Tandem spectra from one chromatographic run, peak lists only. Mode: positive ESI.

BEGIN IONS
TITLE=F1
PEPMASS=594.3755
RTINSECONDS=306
104.1065 100
105.1074 20
111.0489 26
132.1037 27
132.1219 22
137.0603 18
160.0954 20
163.0780 22
178.1036 32
179.0584 22
189.0855 20
189.1266 22
203.1380 19
233.2215 19
238.1097 26
252.1483 20
268.1380 33
271.2035 18
305.2206 35
339.1634 18
345.1601 22
353.1963 23
379.2533 20
411.2701 21
415.1799 18
422.1185 23
576.3547 40
592.3281 18
END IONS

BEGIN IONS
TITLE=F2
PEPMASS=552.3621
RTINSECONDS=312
104.1080 100
117.9671 20
125.0010 18
133.9697 19
178.1115 42
184.0776 49
191.0747 21
235.1401 18
249.1204 19
267.9977 21
306.1445 18
312.2039 19
332.2934 24
340.0508 19
362.9344 18
365.1519 19
378.0338 20
391.1468 18
395.4685 20
410.4569 20
411.9461 21
434.2250 18
441.2617 23
498.1029 20
506.8106 19
534.3397 63
535.3483 32
550.3367 51
END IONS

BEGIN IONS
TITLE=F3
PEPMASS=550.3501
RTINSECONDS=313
104.1071 100
105.1098 40
115.9612 20
132.1042 87
133.1027 23
178.1116 35
181.1174 18
208.1148 27
223.0916 20
235.1492 20
267.1188 21
289.1087 18
307.1120 20
333.1682 18
333.2046 20
336.1682 18
339.1486 21
349.1088 18
367.1778 21
387.2325 21
390.8673 18
402.3448 22
408.2222 25
507.3573 19
534.3404 31
535.3389 18
535.3693 25
548.2766 20
END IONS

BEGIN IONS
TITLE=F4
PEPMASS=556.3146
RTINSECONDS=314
104.1069 36
124.9988 10
140.0775 13
184.0736 100
195.1399 10
221.0453 14
224.0647 11
240.9185 10
246.1609 9
249.1330 11
251.1316 10
302.8891 11
302.9203 11
325.1492 9
327.0143 10
330.8583 15
331.9343 11
361.0828 12
367.1359 9
373.2355 10
374.8867 13
382.3138 9
400.7775 11
435.9103 10
446.2169 10
514.6723 10
541.3073 10
554.3727 9
END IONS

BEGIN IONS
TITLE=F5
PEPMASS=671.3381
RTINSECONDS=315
162.0631 17
172.1049 14
181.0908 10
260.0433 11
293.1736 16
295.1587 10
313.1613 17
316.1196 11
347.1189 11
365.2093 10
396.8790 13
422.8591 11
427.2328 11
437.2164 11
463.1742 11
483.0332 15
487.8916 13
488.8944 13
524.8859 11
531.8621 10
545.8317 16
584.7679 12
597.0896 11
635.2316 11
652.2322 11
668.3661 14
669.3164 19
671.3326 100
END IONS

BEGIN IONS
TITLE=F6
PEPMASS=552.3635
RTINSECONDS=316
104.1072 37
107.0877 19
123.0419 18
125.0078 21
132.1029 33
178.1144 25
184.0737 30
208.0662 19
226.8829 15
248.9354 18
263.1301 16
264.9669 19
265.0868 16
267.1191 15
327.9654 16
347.1709 19
348.1839 16
361.3328 21
429.8778 14
433.2307 15
435.2670 14
439.4998 19
472.8137 18
487.2062 20
529.0616 16
534.3405 26
550.3384 100
552.3596 79
END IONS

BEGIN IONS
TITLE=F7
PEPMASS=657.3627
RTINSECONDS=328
93.0684 20
99.0497 19
105.0705 21
109.0674 19
123.0461 23
127.0364 27
133.1017 20
135.0799 20
145.0500 28
145.1010 19
147.1215 28
149.1004 21
161.1314 27
163.1480 30
171.1162 19
175.1071 23
183.0642 42
213.1633 18
269.1488 23
313.9255 21
315.1608 19
331.2372 26
333.2409 100
334.2464 21
365.2885 21
378.8425 19
427.2320 20
548.2465 20
END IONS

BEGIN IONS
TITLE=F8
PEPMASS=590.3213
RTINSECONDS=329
133.1060 7
146.0614 6
147.1234 8
171.1139 8
175.1444 16
176.1499 9
184.0721 17
185.0784 8
268.0398 6
290.2160 6
303.2606 11
319.2209 8
331.2637 17
333.2669 10
349.2804 17
350.2760 13
367.0174 6
369.2773 8
387.3009 6
388.2941 9
405.3014 100
406.3036 26
407.3084 8
418.2939 10
423.1653 6
468.2495 7
503.2863 7
504.2773 7
END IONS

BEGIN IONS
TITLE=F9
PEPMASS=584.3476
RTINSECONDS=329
98.9903 3
104.1078 17
105.1154 4
164.0082 4
173.0641 4
184.0732 100
185.0760 10
185.8916 4
186.0750 4
193.1239 3
201.0103 3
237.1522 3
265.2094 3
275.1271 7
277.1079 3
295.1528 4
303.1937 3
356.1492 3
401.2716 4
409.2606 3
425.1244 4
449.1514 5
452.8241 3
487.2931 5
526.2673 3
568.3287 6
568.3765 3
582.3207 8
END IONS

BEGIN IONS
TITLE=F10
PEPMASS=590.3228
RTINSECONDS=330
104.1093 11
166.0624 10
167.1455 9
173.0248 13
175.1489 8
184.0732 100
185.0771 18
191.1021 6
222.0376 6
274.2433 9
289.2166 9
289.2542 8
331.2638 6
346.2107 6
349.2728 8
350.2787 10
375.2865 6
387.2895 12
394.0567 6
405.2992 75
406.3070 16
421.9628 6
450.1687 7
450.5488 6
468.2778 6
503.2812 11
505.2838 6
588.3480 7
END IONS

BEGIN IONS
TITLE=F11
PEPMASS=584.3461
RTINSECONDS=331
104.1056 19
105.1104 4
119.0851 4
125.0044 5
131.0898 3
171.0619 6
173.0249 3
184.0737 100
185.0789 13
189.1294 4
242.0317 5
245.1502 4
258.1113 3
267.1187 4
319.1802 4
337.1613 4
337.1905 3
349.2872 3
357.6533 3
377.2601 4
379.1643 3
380.2075 4
390.9302 4
401.2692 5
424.1364 4
547.7949 4
581.3414 3
582.1918 3
END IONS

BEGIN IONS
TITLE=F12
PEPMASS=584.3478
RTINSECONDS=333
104.1090 16
105.1094 4
151.0777 5
153.0534 5
167.1053 4
175.1122 5
184.0741 100
185.0731 5
227.0926 5
240.0975 5
274.1742 5
308.1137 6
315.1929 5
324.0556 5
328.0120 4
336.0405 5
336.2375 4
349.2055 4
377.1714 6
384.1136 5
397.2118 4
426.1759 5
437.0912 5
478.7124 5
505.2661 4
524.8307 6
566.2914 5
567.3260 6
END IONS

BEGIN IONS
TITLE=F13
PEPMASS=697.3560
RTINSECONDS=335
125.0968 24
217.0837 12
226.0862 17
235.1067 11
262.0690 13
273.1570 12
278.1795 12
309.1593 13
313.1789 18
351.1423 12
360.2553 19
367.2277 16
369.2288 15
384.1958 14
389.2247 14
390.8715 15
395.2274 19
422.0981 12
422.8017 19
485.1042 12
560.8538 12
561.2073 13
610.2129 14
642.9844 14
695.3336 30
695.3825 12
695.4402 16
697.3485 100
END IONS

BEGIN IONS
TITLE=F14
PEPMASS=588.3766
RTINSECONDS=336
104.1044 37
105.1095 12
149.0934 12
173.0173 14
184.0732 100
185.0734 38
189.1239 12
201.0417 12
201.1630 15
248.0538 15
258.1105 14
289.2241 16
290.1522 12
304.2660 15
319.1557 10
331.2570 24
337.0229 12
349.1427 11
350.8923 12
382.3297 14
401.2602 13
405.2965 17
406.3139 14
418.3096 15
421.2197 12
485.2665 14
487.2853 16
503.2815 22
END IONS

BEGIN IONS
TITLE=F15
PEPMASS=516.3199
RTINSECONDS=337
104.1068 36
105.0701 7
107.9667 7
123.0772 9
123.9442 8
124.9998 9
127.0385 9
131.0854 8
157.0855 9
171.0334 7
173.1403 9
184.0732 100
187.1094 7
215.0857 10
258.1096 8
263.0622 8
275.1638 10
289.1394 8
300.8182 7
303.2150 7
336.2523 8
388.9067 8
390.1833 8
426.2419 8
427.8253 8
452.8375 7
455.2079 8
498.2990 8
END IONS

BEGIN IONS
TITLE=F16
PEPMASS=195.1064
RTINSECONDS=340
89.0125 10
93.0433 11
95.0475 9
96.0543 12
108.0411 3
113.9427 8
121.0280 100
122.0383 9
129.9803 8
134.9482 9
136.9228 10
138.9565 10
139.0360 5
140.0446 6
140.9599 11
146.9408 7
149.0604 24
154.0893 11
158.9678 21
167.0667 10
169.9576 12
174.9728 8
176.9812 22
190.9399 4
END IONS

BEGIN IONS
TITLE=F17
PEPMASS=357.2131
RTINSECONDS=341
97.0293 28
110.9755 45
117.0223 18
119.0166 33
127.0250 18
131.0044 64
137.0975 20
140.9848 33
147.0318 71
149.0129 42
149.1322 33
152.9855 21
156.0374 100
157.0324 18
158.9991 90
159.0195 18
162.0377 19
165.0459 30
170.9997 38
175.0255 29
177.0057 29
189.0055 29
191.0225 35
194.9677 18
237.0396 27
261.8885 18
317.1765 30
335.1856 40
END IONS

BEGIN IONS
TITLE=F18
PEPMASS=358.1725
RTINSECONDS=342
95.0873 14
115.0735 13
131.0051 21
138.0218 15
145.0987 19
147.0315 28
151.1170 14
156.0351 91
158.9961 20
161.0240 14
165.0382 16
182.0345 24
183.0428 15
191.0376 29
201.0025 31
219.0510 26
228.0614 31
228.1044 15
237.0621 27
238.0696 13
261.0271 20
277.1389 100
278.1361 19
293.0574 41
301.1149 13
311.0670 15
318.1749 22
358.1679 23
END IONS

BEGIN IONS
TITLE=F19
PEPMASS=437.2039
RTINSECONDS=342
97.0241 62
117.0761 84
121.1112 74
125.0945 91
137.0625 65
148.0163 93
163.0729 65
171.0594 68
189.0033 59
191.0471 72
222.0732 62
256.0247 66
258.9243 63
261.1772 63
285.9400 62
292.0976 97
297.1497 70
303.1205 100
303.8562 80
319.9559 74
338.8701 70
352.1758 82
357.1568 76
357.2659 61
364.8515 69
386.8566 73
391.1664 63
435.2624 66
END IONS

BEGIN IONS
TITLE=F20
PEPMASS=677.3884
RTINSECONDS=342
97.0261 11
121.1013 12
122.1032 11
123.1173 12
129.0592 11
135.1157 11
136.1207 18
149.0943 12
149.1311 16
161.1067 12
163.0607 30
163.1505 21
173.1344 14
177.1654 40
187.1440 24
191.1389 11
193.0881 10
207.1696 12
243.2114 62
244.2153 12
261.2245 53
262.2213 19
335.2611 39
336.2760 18
353.2726 17
375.2066 15
400.1762 12
675.3581 100
END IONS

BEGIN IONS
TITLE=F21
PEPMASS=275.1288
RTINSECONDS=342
97.0309 22
98.9741 17
101.0094 8
109.0243 10
111.0164 8
112.9914 13
119.0221 13
119.0857 14
131.0011 81
132.0281 8
133.0361 8
134.0227 8
140.9858 17
147.0310 20
149.0127 32
152.9871 16
156.0354 100
157.0755 13
158.9942 27
161.0133 11
166.0806 9
170.9553 11
177.0066 20
180.9541 8
191.0227 18
203.0232 12
215.0914 10
227.0356 8
END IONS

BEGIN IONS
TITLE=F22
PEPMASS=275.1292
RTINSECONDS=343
95.0883 9
98.9738 36
102.0156 14
105.0723 25
107.0846 9
112.9899 20
117.0720 12
118.0289 18
119.0158 15
131.0026 100
131.0833 16
133.0988 10
138.0278 12
142.9991 10
147.0314 47
149.0128 31
152.9885 10
156.0362 84
157.0374 12
158.9977 31
167.0370 9
177.0097 11
191.0226 36
203.0266 11
205.0513 13
215.1810 9
217.0351 14
233.0330 9
END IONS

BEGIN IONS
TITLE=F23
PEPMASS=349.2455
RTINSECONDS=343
105.0702 69
115.0530 24
117.0705 40
119.0868 68
121.1011 39
123.0795 25
131.0861 91
133.1023 46
135.0811 25
145.1017 33
147.1178 34
149.0983 32
150.1387 28
156.0348 24
157.1023 42
169.0979 40
173.1311 41
183.1147 34
187.1467 58
197.1311 34
215.1777 100
216.1837 26
229.1593 33
229.1979 43
239.1808 29
250.1458 24
268.9111 27
292.9932 24
END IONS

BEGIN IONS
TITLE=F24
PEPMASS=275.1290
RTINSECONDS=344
89.0163 21
97.0615 15
107.0853 17
109.0230 15
110.9802 16
112.9910 20
119.0179 16
119.0874 29
124.0149 17
131.0027 100
131.0376 18
135.9164 15
138.0266 18
145.0509 19
148.0455 16
149.0129 32
151.0707 18
152.9831 15
156.0361 45
158.9972 40
173.0120 15
180.9475 15
190.0145 15
191.0196 19
213.9169 16
215.0215 17
217.0403 21
219.0221 24
END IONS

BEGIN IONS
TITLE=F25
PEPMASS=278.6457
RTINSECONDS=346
97.0301 13
104.1082 24
105.0002 11
112.9934 29
125.0013 48
136.9352 11
139.0291 10
149.0362 15
162.9478 27
166.0623 34
167.0444 12
179.0335 12
180.9621 11
181.0214 44
184.0742 100
185.0760 13
189.0171 11
192.9571 14
198.9632 11
206.0729 12
210.9665 11
217.1072 13
227.0687 11
240.0995 65
241.1071 11
252.0314 10
265.1126 11
277.1382 11
END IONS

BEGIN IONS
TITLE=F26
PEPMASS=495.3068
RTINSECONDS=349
91.0498 23
95.0883 15
97.0276 39
105.0706 39
107.0491 13
107.0856 23
109.0324 14
109.1051 14
117.0674 27
119.0883 22
127.0391 33
131.0897 19
133.1033 14
135.1193 23
143.0915 14
147.1196 27
161.1293 19
163.1631 15
167.0875 15
184.0739 100
184.1217 14
239.1336 14
241.1988 21
259.2161 15
333.2446 34
334.2561 13
373.2399 15
377.2762 13
END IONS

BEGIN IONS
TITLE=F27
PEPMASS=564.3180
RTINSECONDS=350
95.0856 7
104.1079 62
129.0551 7
146.9819 40
165.0819 6
173.1326 6
181.0320 6
223.1485 6
234.9605 6
253.1071 6
264.0688 7
278.9038 6
317.8419 6
345.2493 6
359.2552 14
360.2629 6
381.2390 13
395.4810 6
404.4960 6
434.8563 7
461.2091 12
485.9203 7
495.3094 6
503.3006 6
505.2365 100
506.2418 28
525.2715 6
564.3101 6
END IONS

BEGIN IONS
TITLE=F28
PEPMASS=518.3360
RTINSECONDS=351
104.1074 31
105.1116 3
125.0001 3
184.0745 100
185.0770 13
258.1140 2
335.2593 4
395.4811 2
457.2437 3
500.3130 6
501.3113 2
END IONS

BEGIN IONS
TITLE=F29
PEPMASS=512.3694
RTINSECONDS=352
104.1071 100
105.1116 7
119.0875 6
132.1026 36
135.0802 6
135.1149 8
159.0850 6
159.1151 9
165.0743 7
178.1093 17
185.0086 7
200.9995 7
217.0840 8
231.1023 8
241.1906 7
243.2099 7
252.1423 15
253.1356 7
259.2066 7
315.9147 8
319.2094 7
320.6938 7
326.0655 7
337.1929 8
377.8062 6
406.2872 7
469.3685 7
492.3376 7
END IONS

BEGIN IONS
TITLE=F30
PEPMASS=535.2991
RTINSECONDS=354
104.1083 100
124.9877 30
125.0923 31
132.1031 43
178.1063 53
193.0827 34
197.0155 30
203.1351 32
209.0547 30
217.0426 32
266.1115 30
287.0079 31
293.1667 41
321.1842 38
333.0412 30
373.2406 30
388.8909 38
397.9778 31
421.2112 34
432.9571 30
449.0297 36
459.1226 34
488.2563 31
494.2862 35
494.3791 34
503.3713 31
533.2746 63
533.3682 66
END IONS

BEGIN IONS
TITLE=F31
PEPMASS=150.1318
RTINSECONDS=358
68.9605 2
93.0729 4
106.0670 4
107.0774 2
118.0651 4
120.0805 24
121.0846 2
122.0965 4
123.1044 2
133.0764 2
134.0965 67
135.1046 100
136.1070 19
148.1227 2
END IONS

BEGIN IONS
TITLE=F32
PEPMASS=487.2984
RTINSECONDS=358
114.0913 83
121.0673 64
125.0587 79
135.0058 55
172.1254 68
185.0908 81
219.0200 64
219.0465 86
233.1422 62
237.9773 61
239.0838 57
259.0809 60
280.9108 100
291.1423 78
313.1115 61
315.1325 68
316.8518 56
321.1991 69
338.2033 69
353.2257 56
360.9387 61
367.1584 70
393.8195 62
401.1876 62
408.0811 61
417.0792 75
429.0233 73
465.0169 97
END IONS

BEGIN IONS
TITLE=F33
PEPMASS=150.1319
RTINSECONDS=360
91.0547 2
94.0712 2
95.0757 2
105.0564 2
106.0623 4
107.0723 3
108.0701 2
119.0740 4
120.0808 23
120.1036 2
134.0966 54
135.1048 100
136.1084 15
148.1131 3
150.1279 14
END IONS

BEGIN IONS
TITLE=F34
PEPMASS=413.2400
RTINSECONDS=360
109.1049 43
111.0467 47
111.0824 43
117.0718 36
119.0851 46
133.0659 52
150.0546 42
151.1121 50
152.9549 35
157.0430 100
158.9517 35
171.0359 38
185.0867 47
217.1279 45
229.1425 44
240.9339 37
249.1235 40
252.9483 39
265.1448 43
268.0042 39
281.1012 35
325.1635 43
332.0503 50
339.2218 37
341.1967 46
352.8782 35
370.9053 74
387.0797 40
END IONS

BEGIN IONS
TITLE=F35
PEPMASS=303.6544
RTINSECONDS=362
104.1090 26
105.1156 9
109.1029 15
112.9921 27
121.0675 9
125.0006 40
136.9338 18
154.9412 10
162.9483 14
166.0624 14
180.9588 20
181.0262 24
184.0730 100
185.0752 12
185.1329 9
197.0426 14
198.9655 10
209.0511 12
210.9669 10
212.0291 9
212.2342 15
216.9811 13
237.0807 12
240.0298 13
240.1009 61
249.0729 12
259.0973 9
295.1498 12
END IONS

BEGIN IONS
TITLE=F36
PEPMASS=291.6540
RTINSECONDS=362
104.1070 30
109.0987 25
113.9895 24
117.9564 18
125.0002 27
136.9321 17
153.0190 19
154.9428 19
166.0633 41
168.0689 26
170.9970 23
173.0119 23
181.0198 24
183.0833 28
184.0752 50
191.0693 19
195.0011 18
206.0686 19
210.9669 21
211.1490 23
226.0173 25
233.0727 18
240.1026 100
241.0391 20
241.1055 24
253.1068 45
271.0200 21
272.1515 19
END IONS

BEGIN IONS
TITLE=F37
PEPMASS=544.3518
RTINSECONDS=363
104.1067 5
141.1514 5
146.9819 5
183.0618 5
184.0737 100
184.1080 7
185.0798 10
195.0178 5
237.1004 5
300.8976 6
331.2641 5
339.1561 5
345.6595 5
348.9826 5
352.8801 5
353.1552 5
357.1645 5
362.8588 5
377.9566 5
383.0069 6
405.2936 5
406.3108 7
413.2237 5
424.4723 6
452.0247 5
483.2483 16
503.1750 7
527.3508 5
END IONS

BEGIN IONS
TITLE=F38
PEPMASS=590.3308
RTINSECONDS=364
98.9841 9
104.1088 28
130.0484 10
140.1459 8
146.9824 33
147.9859 10
153.0855 9
161.1295 9
167.1414 12
176.9925 9
184.0747 100
185.0759 17
186.0780 9
231.0747 10
264.0508 9
306.1189 10
337.2785 11
349.2726 10
350.2701 9
385.2740 20
386.3363 13
389.8491 9
391.1941 9
405.3025 39
407.2583 17
531.2467 50
532.2620 29
533.2596 8
END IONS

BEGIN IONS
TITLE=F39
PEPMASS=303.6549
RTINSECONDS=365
104.1064 37
105.1113 10
106.0747 9
112.9915 30
115.0565 9
119.0786 9
124.9999 25
131.0010 23
133.1051 11
143.0841 10
152.0236 11
154.9403 17
156.0421 10
162.9445 9
163.0145 10
166.0627 16
180.9560 21
184.0760 100
192.9562 21
198.9693 13
210.9688 15
212.2389 15
239.0656 10
240.1028 19
244.9977 12
246.9391 10
249.0702 16
258.0316 10
END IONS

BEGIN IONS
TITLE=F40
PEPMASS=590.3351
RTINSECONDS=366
104.1081 50
105.1104 10
146.9820 14
147.0060 4
173.0250 3
176.9978 4
184.0715 11
185.0760 11
195.1039 4
240.1049 4
242.9244 4
277.1414 4
288.0743 4
341.2409 4
356.9688 4
385.2733 8
395.2154 3
406.2986 3
407.1575 4
407.2598 10
487.2261 4
504.4211 4
521.1944 4
525.2900 6
531.2481 100
532.2543 42
533.2572 13
587.7986 4
END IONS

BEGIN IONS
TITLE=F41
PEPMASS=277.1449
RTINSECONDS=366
93.0702 15
97.0653 11
98.9750 24
104.1161 14
109.0229 12
112.9915 18
118.0255 11
119.0211 14
119.0873 11
128.9907 10
129.0526 20
131.0023 54
133.1028 10
134.9968 10
140.9841 14
147.0311 40
149.0143 21
152.9845 19
156.0364 100
158.9974 17
161.0184 10
173.0119 12
188.0934 10
203.0235 15
212.9444 13
231.9286 11
231.9680 10
233.0329 11
END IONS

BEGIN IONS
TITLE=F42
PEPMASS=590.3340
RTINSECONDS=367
104.1081 37
105.1114 16
107.9708 7
121.0630 8
146.9811 23
184.0755 13
189.9868 7
231.1593 7
291.1494 8
295.0676 8
326.0936 7
327.1762 8
333.1500 7
387.2901 16
401.8699 7
405.2989 10
407.2512 10
409.2509 9
423.3294 8
471.2349 8
479.5836 7
527.2178 10
531.2469 100
532.2540 31
533.3542 8
538.3018 7
556.2676 9
590.3311 20
END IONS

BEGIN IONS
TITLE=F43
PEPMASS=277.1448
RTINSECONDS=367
93.0702 24
95.0524 22
95.0873 17
97.0280 17
103.0386 18
112.0283 21
112.9908 18
119.0200 16
119.0851 17
131.0029 71
135.1216 20
144.9812 16
147.0322 18
149.0142 37
152.9525 18
156.0348 100
158.9998 18
159.0244 18
166.0881 18
167.0229 16
175.0447 23
194.8759 17
204.9088 20
205.0342 19
213.1112 20
217.0455 20
224.0498 20
245.0630 21
END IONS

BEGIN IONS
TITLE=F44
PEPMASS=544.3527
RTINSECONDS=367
104.1081 85
125.0004 14
129.0562 15
163.0119 18
169.0895 15
183.0267 19
184.0726 100
185.0745 16
186.0817 16
191.1021 16
193.1213 19
211.1402 15
222.1147 15
235.1553 19
240.9679 15
344.0737 19
352.6577 18
389.3304 19
396.8548 18
397.1998 15
404.4833 15
425.8103 15
430.7856 16
432.4932 19
463.5480 18
480.4930 24
497.3569 17
526.3429 36
END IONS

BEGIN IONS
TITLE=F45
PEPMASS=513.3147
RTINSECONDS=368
105.0686 68
138.0919 55
161.1396 73
162.0934 63
163.1491 60
167.0204 52
178.1062 80
181.0505 61
184.0728 50
209.1151 52
209.1554 62
220.1379 61
223.1303 100
255.1402 63
259.0780 70
261.2158 85
267.1351 60
296.1660 52
305.2107 58
307.0388 65
307.1852 52
313.2668 58
317.2065 69
349.0717 67
435.1628 67
476.8071 73
508.7165 60
511.3188 52
END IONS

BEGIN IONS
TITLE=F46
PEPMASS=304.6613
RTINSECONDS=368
104.1050 31
105.1074 12
112.9898 42
124.9985 16
145.0508 11
147.0373 13
156.1490 11
162.9449 15
167.0439 22
180.9545 19
181.0267 30
184.0733 100
185.0488 14
185.0858 13
194.0628 20
198.9688 13
210.9663 18
212.0666 13
212.2347 17
216.9800 14
228.9889 17
230.0864 20
240.0217 11
240.0985 47
243.1042 12
263.1040 12
263.2138 11
264.0675 12
END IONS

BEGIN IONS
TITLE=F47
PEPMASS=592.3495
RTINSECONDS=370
104.1059 11
105.1135 7
146.9823 100
147.9865 10
148.9844 6
164.9871 7
184.0775 7
189.1648 6
191.1434 7
199.0992 7
265.1060 6
311.1780 6
332.2317 6
387.2900 56
388.2992 19
389.2971 11
405.3005 14
409.2743 31
410.2784 15
411.2843 6
461.2955 6
465.2706 6
532.2335 6
533.2653 90
534.2697 23
535.2656 6
535.4982 7
550.1545 6
END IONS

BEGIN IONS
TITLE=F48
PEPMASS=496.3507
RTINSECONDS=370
98.9864 7
115.0415 8
119.0851 8
127.0362 7
127.0721 12
149.1297 8
153.1273 7
177.1328 7
184.0729 100
185.0780 16
203.1833 7
222.9044 9
243.2160 9
287.2034 7
289.1392 9
291.0544 8
294.2375 8
312.8794 7
313.3196 10
319.0204 12
320.1482 8
322.1204 9
329.0761 7
363.1657 7
368.1968 8
434.3246 10
443.2791 8
494.2728 8
END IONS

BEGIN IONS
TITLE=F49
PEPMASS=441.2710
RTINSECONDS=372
107.0876 63
167.1053 88
173.0983 50
177.0878 72
179.0716 65
182.0909 88
184.0728 72
190.1762 63
193.0826 69
196.1003 57
202.9138 91
209.0805 66
217.1247 59
241.1409 100
251.0875 65
263.2041 66
265.1384 79
277.1380 63
285.1699 87
299.1394 78
305.8682 96
310.1607 60
313.1822 75
320.1944 91
341.1563 60
424.1816 69
431.9347 82
439.2216 82
END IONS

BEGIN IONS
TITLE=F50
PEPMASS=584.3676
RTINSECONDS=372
211.0679 12
266.1605 9
311.1534 8
323.1462 9
332.2643 10
370.2043 9
375.2683 8
382.9405 8
401.1840 7
421.0722 8
426.2586 9
427.2818 9
438.9988 9
451.1279 8
455.2714 8
479.2045 8
481.2518 16
482.2583 7
483.1159 11
507.3170 9
525.2813 100
526.2801 32
527.2923 13
544.3673 12
546.3754 8
563.2314 7
568.2632 9
581.3699 8
END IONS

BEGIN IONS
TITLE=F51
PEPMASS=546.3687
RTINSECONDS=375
104.1060 11
105.0686 11
184.0724 100
185.0733 10
186.0845 14
195.1039 8
263.1234 9
264.1898 10
268.1542 9
289.2103 11
296.9337 11
304.2178 11
305.2038 10
311.1851 16
334.2444 9
348.8673 8
363.2866 10
365.2166 9
391.1902 8
416.2917 11
428.2492 11
442.4792 9
457.3418 9
459.2547 9
467.2130 9
497.1530 11
503.2820 9
526.3776 9
END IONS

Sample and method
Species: Acropora yongei
Acquired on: maXis
Sample: extract: 70% methanol; method: C18 UPLC, positive ESI, maXis Q-TOF; material: coral tissue extract
Dataset: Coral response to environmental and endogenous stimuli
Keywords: coral, bleaching, growth, ontogeny
